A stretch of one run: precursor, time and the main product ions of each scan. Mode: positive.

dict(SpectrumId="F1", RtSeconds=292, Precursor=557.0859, peak_list={199.1003: 3, 279.0969: 3, 324.7551: 3, 391.9518: 4, 402.1756: 3, 457.2234: 100, 457.3228: 4, 458.2260: 34, 459.2207: 13, 460.2361: 4})

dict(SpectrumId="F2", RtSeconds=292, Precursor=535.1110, peak_list={104.0533: 16, 105.0711: 41, 112.0764: 79, 183.1118: 38, 193.1344: 25, 304.2024: 100, 305.2055: 24, 314.1516: 23, 387.2358: 16, 435.2407: 20})

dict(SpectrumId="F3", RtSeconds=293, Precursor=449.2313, peak_list={143.1194: 16, 225.1939: 100, 226.2020: 21, 231.1598: 17, 237.1074: 17, 269.0381: 16, 273.0421: 21, 295.0558: 14, 323.2290: 14, 325.0062: 18})

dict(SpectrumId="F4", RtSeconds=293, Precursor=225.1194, peak_list={97.9958: 12, 100.1136: 17, 101.9538: 10, 143.0941: 15, 143.1162: 100, 149.1590: 6, 155.0895: 14, 183.0859: 8, 209.1169: 9})

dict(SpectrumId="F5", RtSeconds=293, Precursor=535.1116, peak_list={105.0699: 29, 112.0761: 84, 155.1171: 16, 183.1142: 52, 200.1402: 30, 304.2018: 100, 305.2028: 21, 314.1545: 21, 387.2374: 17, 435.2409: 28})

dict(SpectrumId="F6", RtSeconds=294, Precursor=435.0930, peak_list={112.0777: 17, 128.0681: 11, 197.0540: 11, 225.0528: 31, 253.0489: 20, 283.0607: 100, 294.0550: 17, 295.0612: 29, 297.0442: 15, 304.1966: 10})

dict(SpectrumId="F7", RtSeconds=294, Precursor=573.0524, peak_list={142.9822: 50, 175.1302: 41, 193.9914: 45, 285.0399: 41, 312.7594: 61, 339.2894: 46, 347.1467: 43, 455.3372: 44, 473.1992: 100, 474.1888: 56})

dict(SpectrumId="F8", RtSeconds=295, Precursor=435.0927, peak_list={105.0721: 32, 112.0727: 40, 128.0713: 66, 197.0611: 49, 199.0721: 35, 225.0570: 57, 227.0655: 33, 283.0597: 100, 294.0528: 56, 295.0535: 29})

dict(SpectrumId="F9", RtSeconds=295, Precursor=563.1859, peak_list={133.9849: 48, 228.9982: 54, 229.1458: 45, 248.1680: 51, 271.0428: 42, 329.1959: 44, 357.1407: 49, 460.2464: 62, 476.1069: 39, 561.3613: 100})

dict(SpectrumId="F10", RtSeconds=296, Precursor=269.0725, peak_list={103.0535: 19, 105.0709: 100, 106.0733: 15, 120.9191: 12, 128.0667: 13, 134.9474: 13, 141.0705: 13, 155.0151: 13, 168.0239: 14, 201.0822: 16})

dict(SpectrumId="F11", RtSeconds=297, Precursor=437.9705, peak_list={98.0569: 27, 100.0765: 30, 128.0757: 44, 170.0829: 34, 197.0555: 30, 225.0399: 29, 226.0472: 27, 262.1295: 27, 283.0575: 100, 285.0702: 38})

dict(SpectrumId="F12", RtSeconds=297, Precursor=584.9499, peak_list={138.9930: 21, 146.0255: 42, 180.9378: 13, 232.0743: 100, 233.0836: 68, 234.0828: 27, 268.0527: 94, 269.0504: 28, 270.0481: 24, 442.1066: 15})

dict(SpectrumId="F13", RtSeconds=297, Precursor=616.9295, peak_list={240.9536: 30, 248.0866: 30, 256.8110: 33, 284.0429: 100, 286.0393: 57, 294.1062: 36, 299.0693: 32, 342.1132: 36, 481.2454: 28, 563.9698: 28})

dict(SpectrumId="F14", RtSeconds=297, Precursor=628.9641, peak_list={146.0351: 54, 203.0808: 46, 283.0174: 49, 353.8611: 47, 485.0616: 50, 514.5346: 54, 535.6448: 55, 542.1150: 100, 586.2103: 49, 586.6515: 69})

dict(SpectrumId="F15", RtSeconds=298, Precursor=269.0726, peak_list={103.0532: 31, 105.0705: 100, 106.0763: 11, 129.0687: 11, 138.9511: 12, 147.9802: 10, 155.0524: 12, 175.0671: 10, 212.9247: 9, 231.0692: 11})

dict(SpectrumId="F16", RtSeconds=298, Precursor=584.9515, peak_list={138.9938: 23, 184.8542: 7, 232.0756: 100, 233.0823: 80, 234.0908: 7, 268.0515: 44, 269.0536: 28, 270.0492: 30, 271.0684: 7, 280.0539: 9})

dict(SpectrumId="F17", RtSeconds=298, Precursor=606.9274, peak_list={140.9926: 63, 233.0835: 68, 284.9797: 61, 338.1102: 66, 339.0822: 100, 340.0834: 72, 492.0763: 99, 510.0881: 69, 511.0834: 69, 605.1105: 69})

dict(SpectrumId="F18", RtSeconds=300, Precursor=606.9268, peak_list={136.0354: 44, 201.0278: 26, 212.0530: 24, 232.0763: 60, 233.0842: 51, 242.0317: 23, 294.0874: 22, 297.0378: 28, 339.0822: 100, 340.0844: 21})

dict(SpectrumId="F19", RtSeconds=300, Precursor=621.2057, peak_list={212.8812: 81, 248.0587: 76, 268.0794: 94, 283.0679: 100, 287.1038: 81, 356.0831: 85, 452.1073: 89, 462.9715: 78, 505.9171: 87, 545.3669: 76})

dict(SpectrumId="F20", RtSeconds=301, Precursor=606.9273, peak_list={212.0912: 100, 232.0788: 61, 234.0884: 67, 268.0499: 65, 283.0631: 68, 294.0817: 93, 297.0367: 59, 339.0804: 98, 452.1076: 52, 454.0891: 49})

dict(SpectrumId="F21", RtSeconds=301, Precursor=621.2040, peak_list={158.9624: 93, 240.9626: 100, 240.9935: 89, 291.0809: 82, 318.9384: 89, 338.0804: 85, 382.3882: 98, 401.2617: 87, 430.2807: 87, 564.0590: 91})

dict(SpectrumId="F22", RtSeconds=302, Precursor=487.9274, peak_list={130.0676: 100, 148.0259: 51, 232.0782: 45, 241.9926: 51, 280.0417: 42, 284.0560: 58, 304.0354: 45, 325.3073: 43, 349.0252: 47, 468.3046: 55})

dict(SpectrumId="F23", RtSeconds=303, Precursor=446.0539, peak_list={114.1062: 32, 190.0501: 28, 197.0803: 24, 199.0101: 31, 227.0864: 24, 267.0207: 32, 307.2608: 21, 346.1538: 100, 348.1382: 25, 393.1223: 35})

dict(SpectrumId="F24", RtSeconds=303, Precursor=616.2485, peak_list={102.0924: 75, 107.9661: 68, 146.0373: 76, 314.2178: 78, 316.0763: 100, 349.9180: 76, 365.1929: 87, 374.9752: 71, 547.9062: 71, 591.2365: 75})

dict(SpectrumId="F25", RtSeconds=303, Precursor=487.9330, peak_list={105.0699: 43, 115.8733: 46, 125.0906: 44, 130.0630: 57, 140.9899: 55, 151.0437: 45, 232.0784: 100, 280.0515: 46, 305.1537: 45, 365.9958: 47})

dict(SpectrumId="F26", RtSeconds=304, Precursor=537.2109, peak_list={153.0022: 64, 169.0187: 64, 183.1183: 100, 223.0382: 93, 264.1960: 58, 304.1955: 83, 348.3123: 73, 386.4667: 54, 415.8771: 64, 509.9268: 59})

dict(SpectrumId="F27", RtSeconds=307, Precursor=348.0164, peak_list={200.0734: 23, 234.0323: 100, 236.0266: 36, 240.1052: 15, 247.0389: 18, 259.0543: 21, 261.0509: 18, 276.0771: 16, 305.1162: 53, 307.1148: 15})

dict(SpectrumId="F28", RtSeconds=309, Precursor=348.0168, peak_list={167.0848: 16, 233.0220: 20, 234.0322: 100, 235.0329: 17, 236.0270: 26, 248.0447: 21, 260.0466: 16, 261.0513: 21, 270.1475: 18, 305.1169: 56})

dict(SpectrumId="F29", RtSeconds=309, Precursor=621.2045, peak_list={105.0335: 35, 132.0455: 30, 187.1016: 32, 242.0271: 36, 270.0339: 41, 299.2418: 32, 330.0167: 31, 338.0891: 33, 454.0943: 31, 619.4003: 100})

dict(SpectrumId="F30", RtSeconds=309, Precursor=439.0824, peak_list={144.0804: 71, 185.1053: 100, 211.0817: 32, 218.1080: 33, 256.1148: 34, 282.1593: 31, 303.1275: 37, 310.1581: 61, 311.1603: 34, 355.6759: 30})

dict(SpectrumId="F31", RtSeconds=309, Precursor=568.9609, peak_list={146.0208: 54, 218.0948: 87, 242.0351: 46, 252.0529: 49, 307.0701: 66, 376.1207: 48, 412.0825: 56, 413.0908: 81, 454.0971: 100, 456.0913: 58})

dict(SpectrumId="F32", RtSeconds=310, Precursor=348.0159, peak_list={196.0184: 31, 233.0257: 29, 234.0316: 100, 235.0353: 39, 248.0507: 28, 250.0484: 32, 261.0522: 72, 286.0638: 42, 290.0952: 28, 305.1229: 43})

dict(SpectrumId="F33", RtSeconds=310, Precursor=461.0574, peak_list={135.0057: 90, 233.0188: 62, 243.2673: 100, 285.1581: 56, 313.2106: 83, 374.1289: 69, 393.7748: 77, 417.1814: 65, 419.1920: 67, 437.1926: 63})

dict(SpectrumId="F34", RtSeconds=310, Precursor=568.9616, peak_list={146.0218: 48, 218.0921: 53, 264.0554: 70, 266.0482: 44, 292.0509: 41, 307.0581: 54, 411.0901: 100, 412.0887: 51, 454.0886: 77, 457.0952: 52})

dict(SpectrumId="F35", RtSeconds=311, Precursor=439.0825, peak_list={144.0822: 40, 145.0844: 30, 150.0917: 27, 185.1102: 45, 186.1093: 33, 211.0963: 36, 282.1581: 100, 310.1524: 79, 311.1612: 32, 400.0317: 32})

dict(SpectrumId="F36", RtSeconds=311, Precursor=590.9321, peak_list={241.0204: 16, 268.9307: 12, 298.9424: 13, 338.0776: 100, 338.6524: 12, 413.5065: 13, 423.1990: 14, 486.0081: 11, 510.1431: 13, 589.3234: 13})

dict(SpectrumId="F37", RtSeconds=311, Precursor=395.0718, peak_list={169.0807: 26, 183.1104: 30, 185.1080: 69, 197.0837: 32, 211.0888: 38, 212.0948: 28, 213.0949: 28, 254.1278: 100, 255.1377: 42, 282.1256: 83})

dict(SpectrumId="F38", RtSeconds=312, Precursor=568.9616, peak_list={218.0967: 100, 242.0367: 66, 264.0561: 59, 265.0615: 63, 307.0639: 48, 411.0922: 85, 412.0887: 86, 413.0864: 44, 454.0923: 56, 455.0984: 52})

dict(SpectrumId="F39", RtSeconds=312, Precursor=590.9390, peak_list={164.0975: 37, 181.1013: 32, 185.0464: 25, 227.1310: 32, 232.9883: 27, 264.0603: 26, 338.0757: 100, 339.0728: 31, 413.0926: 28, 568.8586: 29})

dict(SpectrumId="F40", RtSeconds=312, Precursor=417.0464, peak_list={120.0846: 45, 194.0276: 55, 213.2036: 47, 216.0231: 45, 218.0932: 47, 240.9168: 52, 242.0906: 100, 255.0727: 41, 277.0595: 41, 295.0644: 80})

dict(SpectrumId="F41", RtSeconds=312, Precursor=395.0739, peak_list={185.1068: 54, 211.0956: 18, 212.0804: 22, 214.0851: 20, 243.0934: 21, 254.1252: 100, 270.1461: 18, 281.0523: 25, 287.2016: 21, 380.3174: 19})

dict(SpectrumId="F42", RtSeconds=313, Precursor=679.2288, peak_list={146.0327: 98, 152.0559: 84, 229.9842: 91, 259.0934: 85, 285.1543: 78, 359.0731: 100, 448.0367: 98, 564.0408: 87, 570.7490: 95, 658.1802: 80})

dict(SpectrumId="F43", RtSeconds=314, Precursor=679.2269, peak_list={273.1703: 83, 279.8288: 100, 282.0138: 81, 305.0534: 83, 305.1264: 89, 365.0109: 81, 388.9079: 96, 472.1159: 85, 528.6616: 98, 674.1814: 91})

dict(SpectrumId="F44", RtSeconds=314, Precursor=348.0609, peak_list={173.0463: 37, 188.9435: 26, 191.0532: 27, 204.0635: 31, 205.0749: 100, 206.0810: 52, 214.0761: 25, 290.1388: 74, 291.1442: 40, 305.1125: 41})

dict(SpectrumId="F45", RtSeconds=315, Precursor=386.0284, peak_list={121.0635: 100, 133.0329: 49, 153.0185: 73, 175.0048: 50, 176.0298: 45, 185.9869: 40, 205.0927: 57, 206.0372: 45, 237.1134: 39, 275.0782: 48})

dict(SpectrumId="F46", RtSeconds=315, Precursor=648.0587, peak_list={120.0823: 44, 203.0882: 35, 240.8733: 43, 270.1458: 35, 274.0987: 39, 504.3018: 40, 560.2823: 100, 561.2809: 47, 565.1271: 92, 615.1141: 39})

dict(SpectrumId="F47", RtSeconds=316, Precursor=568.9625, peak_list={146.0234: 54, 184.0630: 51, 217.0886: 44, 218.0964: 98, 252.0565: 53, 253.0641: 56, 264.0563: 70, 307.0618: 43, 411.0869: 100, 454.0967: 90})

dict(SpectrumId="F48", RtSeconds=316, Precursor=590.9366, peak_list={138.9925: 35, 184.0627: 14, 252.0554: 13, 283.0675: 14, 338.0766: 100, 339.0773: 44, 340.0796: 17, 454.0831: 19, 494.0862: 20, 495.0879: 15})

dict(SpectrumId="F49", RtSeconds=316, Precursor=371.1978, peak_list={153.8970: 16, 164.9958: 21, 178.9220: 16, 180.9028: 16, 217.0969: 14, 223.0200: 17, 231.9106: 16, 233.9610: 15, 268.2644: 100, 269.2675: 19})

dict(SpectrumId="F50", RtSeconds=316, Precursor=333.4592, peak_list={142.0199: 43, 154.0155: 40, 184.0700: 37, 198.0175: 45, 218.0939: 100, 219.1257: 41, 247.0404: 43, 262.0197: 55, 264.0516: 59, 277.8378: 54})

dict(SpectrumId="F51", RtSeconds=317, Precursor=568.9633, peak_list={146.0237: 37, 184.0632: 49, 218.0960: 100, 242.0360: 43, 252.0577: 42, 253.0634: 31, 264.0569: 47, 307.0614: 25, 411.0884: 81, 454.0949: 58})

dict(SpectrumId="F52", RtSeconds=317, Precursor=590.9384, peak_list={138.9946: 15, 264.0543: 8, 283.0706: 8, 294.0840: 9, 338.0753: 100, 339.0746: 18, 454.1068: 8, 456.0905: 9, 494.0764: 16, 496.0887: 12})

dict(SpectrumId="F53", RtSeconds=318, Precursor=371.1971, peak_list={211.1998: 19, 217.0858: 17, 222.8238: 20, 223.9125: 18, 244.1024: 17, 265.0568: 16, 268.2629: 100, 269.2674: 31, 283.2883: 21, 297.0382: 19})

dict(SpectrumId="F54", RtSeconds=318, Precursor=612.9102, peak_list={197.1638: 28, 266.8907: 32, 307.0829: 33, 317.0714: 31, 360.0529: 68, 406.8504: 30, 526.2744: 100, 526.3251: 30, 527.2715: 49, 547.8178: 30})

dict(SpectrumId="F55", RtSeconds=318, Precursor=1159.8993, peak_list={107.9661: 21, 311.1314: 18, 338.0705: 21, 339.0846: 23, 392.1679: 19, 494.0891: 32, 591.1370: 100, 592.1431: 43, 593.1359: 77, 686.0561: 18})

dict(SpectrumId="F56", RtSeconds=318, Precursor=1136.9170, peak_list={129.9904: 17, 250.7234: 21, 270.0343: 18, 292.0546: 18, 413.1047: 19, 454.0955: 100, 454.1423: 19, 455.1013: 25, 456.0982: 28, 613.1257: 27})

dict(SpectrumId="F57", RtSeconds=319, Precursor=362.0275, peak_list={230.0371: 36, 231.0435: 56, 232.0526: 76, 234.0494: 44, 244.0515: 36, 258.0673: 57, 260.0489: 60, 302.1298: 100, 304.1222: 33, 331.1336: 46})

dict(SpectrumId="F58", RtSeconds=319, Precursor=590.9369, peak_list={175.0537: 17, 205.9716: 13, 292.0507: 26, 331.9931: 13, 338.0728: 100, 339.0726: 24, 494.0878: 12, 495.0724: 12, 588.4720: 12, 589.2883: 12})

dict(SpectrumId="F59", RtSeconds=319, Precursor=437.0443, peak_list={106.9285: 83, 145.9244: 92, 189.8637: 100, 247.9987: 86, 282.1607: 98, 303.1277: 98, 315.1819: 85, 374.7867: 90, 380.0063: 80, 437.0418: 80})

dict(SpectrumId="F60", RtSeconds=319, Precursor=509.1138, peak_list={119.0876: 41, 120.0888: 46, 129.0120: 41, 159.0893: 45, 160.0962: 50, 254.1450: 43, 311.1527: 48, 341.1872: 45, 437.2343: 100, 438.2304: 46})

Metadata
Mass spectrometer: maXis
Run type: standard
Method: Bruker maXis qTOF, positive ESI, C18 reversed phase LC-MS/MS
Data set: NIH Natural Products Library
Repository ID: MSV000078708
